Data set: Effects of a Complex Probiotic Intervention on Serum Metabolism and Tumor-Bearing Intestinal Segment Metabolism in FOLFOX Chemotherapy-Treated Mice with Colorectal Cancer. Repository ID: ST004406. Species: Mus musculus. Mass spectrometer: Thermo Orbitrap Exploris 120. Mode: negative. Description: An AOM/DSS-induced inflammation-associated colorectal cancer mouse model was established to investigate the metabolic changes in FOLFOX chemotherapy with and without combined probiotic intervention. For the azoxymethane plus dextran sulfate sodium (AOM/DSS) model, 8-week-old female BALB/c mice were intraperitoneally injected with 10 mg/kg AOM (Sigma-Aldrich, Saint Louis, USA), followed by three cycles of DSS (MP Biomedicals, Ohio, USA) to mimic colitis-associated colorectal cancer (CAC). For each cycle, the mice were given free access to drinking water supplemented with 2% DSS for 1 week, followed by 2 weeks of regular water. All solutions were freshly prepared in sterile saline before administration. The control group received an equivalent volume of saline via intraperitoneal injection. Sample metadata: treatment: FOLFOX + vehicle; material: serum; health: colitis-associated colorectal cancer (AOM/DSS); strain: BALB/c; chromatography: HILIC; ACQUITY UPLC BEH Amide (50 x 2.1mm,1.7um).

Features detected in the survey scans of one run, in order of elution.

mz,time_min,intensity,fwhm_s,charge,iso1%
958.649,0.54,6.2e5,3,-,-
1006.597,0.54,5.4e5,3,-,-
91.055,0.54,3.7e5,5,-,-
109.040,0.54,2.7e5,3,-,-
1088.821,0.54,2.4e5,4,-,-
223.027,0.54,2.4e5,6,-,-
888.571,0.55,2.0e6,3,1,48
196.010,0.55,1.9e6,3,-,-
255.087,0.55,1.5e6,3,2,24
99.401,0.55,1.0e6,2,-,-
875.591,0.55,9.1e5,3,-,-
882.615,0.55,8.9e5,3,-,-
98.955,0.55,8.9e5,2,-,-
249.076,0.55,7.6e5,4,-,-
828.590,0.55,6.9e5,3,-,-
180.033,0.55,6.8e5,4,-,-
407.290,0.55,6.5e5,3,-,-
954.616,0.55,5.4e5,3,1,61
433.305,0.55,3.6e5,3,-,-
175.097,0.55,3.2e5,3,-,-
591.461,0.55,3.1e5,6,-,-
349.200,0.55,2.5e5,5,-,-
573.449,0.55,2.5e5,4,-,-
292.121,0.55,2.4e5,4,-,-
229.143,0.55,2.3e5,5,-,-
205.034,0.56,1.7e6,9,-,-
800.555,0.56,1.3e6,3,-,-
995.566,0.56,9.4e5,5,-,-
327.107,0.56,8.3e5,3,-,-
345.206,0.56,7.9e5,7,-,-
577.481,0.56,7.3e5,8,1,56
557.361,0.56,7.2e5,3,-,-
114.019,0.56,6.2e5,3,-,-
575.465,0.56,5.8e5,7,-,-
96.735,0.56,5.2e5,3,-,-
555.345,0.56,4.7e5,3,-,-
579.496,0.56,3.5e5,4,-,-
770.509,0.57,2.1e6,3,1,48
862.556,0.57,1.6e6,3,1,56
86.060,0.57,1.4e6,3,-,-
96.287,0.57,1.0e6,3,-,-
811.508,0.57,9.4e5,3,-,-
850.550,0.57,8.5e5,2,-,-
86.172,0.57,7.4e5,3,-,-
85.836,0.57,6.3e5,3,-,-
650.858,0.57,5.4e5,3,2,73
336.147,0.57,4.6e5,5,-,-
353.232,0.57,4.3e5,7,-,-
93.509,0.58,2.1e6,3,-,-
843.547,0.58,2.0e6,3,-,-
83.057,0.58,1.8e6,3,-,-
744.494,0.58,1.4e6,3,1,40
90.729,0.58,1.4e6,6,-,-
736.524,0.58,1.4e6,3,1,51
83.394,0.58,1.0e6,4,-,-
83.170,0.58,6.5e5,3,-,-
80.391,0.58,6.4e5,3,-,-
209.031,0.58,6.3e5,7,-,-
83.505,0.58,4.9e5,3,-,-
166.025,0.58,4.4e5,3,-,-
86.284,0.58,2.4e5,3,-,-
93.957,0.59,2.2e6,4,-,-
80.279,0.59,1.5e6,4,-,-
301.103,0.59,1.2e6,3,-,-
732.493,0.59,1.1e6,4,1,51
87.838,0.59,9.5e5,5,-,-
93.621,0.59,9.2e5,3,-,-
529.330,0.59,8.7e5,4,-,-
718.479,0.59,6.7e5,3,1,50
858.620,0.59,6.6e5,4,-,-
87.949,0.59,5.1e5,4,-,-
535.398,0.59,4.8e5,5,-,-
265.107,0.59,3.7e5,7,-,-
87.614,0.59,3.6e5,4,-,-
421.330,0.59,3.3e5,6,-,-
94.068,0.59,3.0e5,3,-,-
758.508,0.59,2.6e5,3,-,-
249.115,0.59,2.4e5,5,-,-
720.494,0.60,1.2e6,5,1,38
211.046,0.60,6.5e5,3,-,-
527.314,0.60,5.6e5,4,-,-
337.237,0.60,5.0e5,5,-,-
886.613,0.60,4.5e5,3,-,-
694.478,0.60,4.3e5,3,-,-
84.947,0.60,4.2e5,3,-,-
531.344,0.60,3.3e5,3,-,-
267.071,0.60,3.0e5,4,-,-
427.268,0.60,2.5e5,4,-,-
91.066,0.62,1.8e6,5,-,-
804.571,0.62,1.0e6,5,1,42
194.048,0.62,9.3e5,6,-,-
503.314,0.62,7.3e5,4,-,-
801.570,0.62,6.3e5,5,-,-
91.177,0.62,3.9e5,4,-,-
204.145,0.62,3.8e5,4,-,-
145.086,0.62,3.2e5,4,-,-
799.557,0.63,1.0e6,5,-,-
626.858,0.63,7.6e5,6,2,74
803.560,0.63,7.5e5,5,-,-
339.107,0.63,5.7e5,5,-,-
